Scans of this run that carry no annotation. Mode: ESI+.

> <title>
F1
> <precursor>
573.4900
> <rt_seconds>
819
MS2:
121.0421 [126];
135.0534 [264];
137.0743 [136];
147.1163 [99];
149.1029 [269];
161.1400 [126];
163.1170 [268];
175.1137 [161];
189.2067 [106];
191.1585 [85];
203.1121 [116];
235.2560 [108];
237.1800 [999];
245.2101 [388];
249.2455 [79];
263.2213 [657];
265.2816 [87];
283.2065 [117];
293.2568 [150];
301.3018 [77];
311.2686 [882];
319.2757 [910];
337.3737 [189];
339.3088 [175];
383.2478 [117];
441.3292 [109];
443.2682 [192];
481.5482 [108];
485.3313 [85];
499.4938 [364];
513.4371 [96];
515.4120 [149];
517.5157 [113];
538.4305 [92];
555.4342 [520];
556.3490 [243]

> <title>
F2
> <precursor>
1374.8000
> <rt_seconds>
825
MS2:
518.5958 [22];
519.4528 [26];
536.5449 [39];
537.4969 [69];
538.5126 [34];
698.6090 [80];
699.6811 [114];
700.6520 [92];
718.7128 [21];
819.4027 [23];
820.3861 [41];
821.3217 [28];
862.0034 [70];
862.7437 [61];
1064.8439 [23];
1065.6216 [28];
1152.1230 [25];
1152.9847 [53];
1153.7990 [127];
1170.6915 [25];
1171.9159 [29];
1356.8944 [999]

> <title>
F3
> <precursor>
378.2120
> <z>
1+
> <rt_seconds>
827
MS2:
85.1108 [117];
97.1124 [323];
99.1125 [499];
109.1476 [153];
113.1242 [249];
115.1525 [291];
123.0888 [267];
124.0596 [52];
125.0983 [112];
139.1025 [51];
141.1266 [177];
142.1445 [97];
155.1310 [108];
157.1760 [342];
159.1437 [63];
171.1458 [102];
179.1985 [53];
185.2076 [53];
227.2672 [54];
231.1877 [165];
248.2312 [329];
260.3161 [53];
292.2754 [52];
295.3392 [61];
301.2524 [68];
304.1813 [64];
311.2142 [66];
322.3812 [50];
327.2327 [68];
331.3651 [108];
332.3598 [103];
342.3988 [85];
343.1285 [65];
359.3219 [330];
360.3162 [999];
361.2617 [644]

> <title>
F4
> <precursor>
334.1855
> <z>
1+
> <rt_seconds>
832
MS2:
95.0692 [126];
97.1099 [319];
99.0784 [107];
101.1213 [201];
113.0671 [183];
115.1116 [221];
123.0480 [138];
133.0960 [46];
137.1323 [47];
139.0383 [39];
149.1718 [166];
151.1151 [64];
157.1218 [143];
159.0052 [56];
165.1621 [37];
167.1326 [46];
169.1898 [188];
187.1914 [83];
212.2162 [45];
215.2215 [35];
216.2613 [36];
243.2399 [95];
246.1796 [77];
257.2436 [102];
259.2769 [37];
262.0686 [48];
271.2207 [49];
274.1884 [56];
275.3415 [72];
276.0790 [36];
288.2892 [52];
292.1109 [87];
298.1795 [50];
299.0606 [128];
316.2766 [705];
317.1629 [999]

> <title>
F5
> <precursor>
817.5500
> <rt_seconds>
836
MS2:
219.2069 [232];
283.1053 [244];
311.1423 [137];
337.2262 [128];
341.2238 [180];
371.2919 [137];
443.2704 [147];
469.4135 [155];
473.2014 [146];
483.3301 [158];
485.1989 [140];
497.3420 [182];
515.4951 [164];
557.5200 [170];
559.4128 [131];
573.3152 [141];
587.3958 [312];
589.3459 [166];
613.4614 [185];
615.5805 [163];
629.4175 [133];
673.5075 [181];
687.5634 [999];
689.5511 [167];
705.5585 [174];
713.3968 [132];
723.3290 [205];
729.5605 [213];
743.6705 [173];
757.5734 [601];
758.6348 [242];
759.6051 [505];
773.5094 [160];
785.5476 [154];
799.5693 [796];
800.7720 [457]

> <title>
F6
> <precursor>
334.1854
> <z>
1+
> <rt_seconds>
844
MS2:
96.9290 [439];
99.0520 [480];
101.1129 [205];
111.1398 [252];
113.0986 [252];
115.0943 [267];
123.1350 [262];
125.0760 [82];
129.1463 [81];
131.1222 [114];
137.1337 [136];
139.1437 [77];
147.1766 [88];
149.1002 [118];
155.1390 [140];
157.1409 [199];
164.0688 [95];
167.1530 [292];
169.1089 [255];
171.2132 [451];
187.1839 [114];
204.1515 [86];
206.1309 [68];
215.2116 [79];
220.2723 [75];
234.2059 [74];
257.3187 [105];
263.2709 [68];
274.2392 [243];
276.2210 [113];
278.3433 [95];
298.2905 [96];
299.1938 [237];
316.1223 [930];
317.2491 [999];
319.3119 [83]

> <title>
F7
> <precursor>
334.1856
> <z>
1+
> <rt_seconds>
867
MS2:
70.9136 [43];
97.0989 [364];
99.1348 [321];
101.1207 [201];
109.1345 [124];
111.1498 [127];
115.1429 [197];
123.0693 [130];
128.9221 [48];
139.1650 [51];
141.0125 [39];
149.1391 [127];
157.1921 [139];
167.2162 [258];
169.1889 [279];
171.0752 [210];
177.1152 [52];
180.1807 [61];
194.2455 [57];
204.2621 [118];
205.8623 [61];
215.1927 [67];
217.2707 [41];
220.2591 [54];
248.2450 [71];
249.2953 [48];
274.2881 [130];
275.2329 [72];
276.3398 [60];
283.1328 [71];
290.2116 [66];
299.3436 [364];
306.2138 [81];
316.3107 [822];
317.2158 [999];
324.8861 [65]

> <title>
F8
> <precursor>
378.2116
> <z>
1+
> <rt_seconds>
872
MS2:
97.0940 [695];
99.0796 [652];
101.1192 [259];
111.1271 [105];
113.0682 [259];
131.1305 [97];
137.0674 [169];
141.1246 [488];
142.0399 [400];
155.1808 [174];
157.0875 [356];
159.1133 [126];
171.1936 [83];
176.1294 [80];
178.9964 [73];
198.2532 [100];
205.2551 [145];
229.1802 [95];
231.2109 [114];
236.2162 [84];
248.2716 [297];
289.3299 [149];
290.2767 [178];
295.2763 [90];
301.1803 [144];
308.3055 [101];
311.3530 [66];
317.9659 [557];
319.1912 [103];
322.0471 [74];
324.3617 [95];
334.2591 [69];
343.2166 [133];
359.4007 [226];
360.2681 [999];
361.1987 [529]

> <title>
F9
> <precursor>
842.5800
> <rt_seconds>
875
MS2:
335.2285 [133];
341.2579 [129];
363.2381 [125];
421.4558 [152];
463.4100 [523];
464.2941 [134];
470.1100 [116];
481.4563 [168];
485.0798 [999];
486.2142 [255];
499.2802 [115];
524.2484 [143];
596.3458 [175];
598.5623 [200];
599.9140 [157];
640.6207 [150];
652.6219 [111];
662.6666 [177];
698.6291 [110];
702.6180 [439];
711.5204 [183];
712.5737 [322];
714.4643 [198];
754.6934 [153];
755.6868 [330];
780.2425 [110];
781.8525 [116];
782.6749 [402];
783.6775 [208];
798.6970 [109];
806.5554 [231];
807.6998 [198];
812.7549 [163];
824.0323 [262];
824.7784 [978];
825.6686 [285]

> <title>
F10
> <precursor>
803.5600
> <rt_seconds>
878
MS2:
203.1133 [89];
204.1142 [48];
219.1527 [999];
220.1491 [803];
221.1525 [143];
562.3033 [22];
673.4327 [29];
715.5990 [28];
716.6638 [22];
729.5739 [61];
730.5123 [81];
784.7861 [53];
785.8033 [183];
786.5900 [316]

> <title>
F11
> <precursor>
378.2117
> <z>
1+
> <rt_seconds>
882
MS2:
85.1220 [100];
95.0468 [62];
97.1261 [245];
99.0512 [442];
101.1228 [197];
109.0863 [122];
111.1163 [96];
113.0654 [256];
115.1215 [414];
123.0833 [194];
125.1595 [82];
131.1675 [88];
137.0259 [56];
139.0540 [160];
141.1375 [278];
142.1292 [165];
147.1661 [58];
155.1620 [140];
157.1375 [354];
179.1482 [60];
181.1681 [59];
195.2256 [95];
220.0174 [60];
248.1781 [223];
289.2906 [58];
290.2623 [74];
295.2910 [72];
318.2386 [199];
319.3673 [64];
320.2675 [86];
342.1335 [73];
343.3432 [98];
350.3088 [58];
359.4037 [256];
360.2353 [999];
361.2965 [397]

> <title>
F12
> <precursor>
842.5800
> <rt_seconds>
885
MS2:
310.2733 [262];
335.3251 [181];
352.2849 [128];
383.2219 [378];
425.1122 [139];
438.3304 [231];
463.4068 [313];
465.4382 [238];
480.3174 [151];
482.4033 [499];
485.3421 [999];
492.0323 [205];
505.1056 [215];
551.4536 [140];
569.4275 [292];
607.3752 [205];
651.5709 [302];
652.4543 [174];
660.9039 [217];
680.4025 [194];
684.5917 [212];
689.7007 [149];
698.5801 [133];
704.4980 [108];
709.5233 [129];
724.4880 [190];
754.8792 [117];
757.4574 [644];
767.8829 [254];
783.8256 [205];
794.5597 [558];
799.8051 [719];
806.7983 [275];
814.4390 [318];
824.7774 [430];
825.7827 [388]

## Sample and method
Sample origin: Homo sapiens
Acquired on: LTQ Orbitrap Velos
This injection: treatment: mock infection (no virus); material: hepatocarcinoma cell line cells; time: 48 h; extract: chloroform/methanol lipid phase (MPLEx); method: lipidomics LC-MS/MS positive mode, LTQ Orbitrap Velos
Data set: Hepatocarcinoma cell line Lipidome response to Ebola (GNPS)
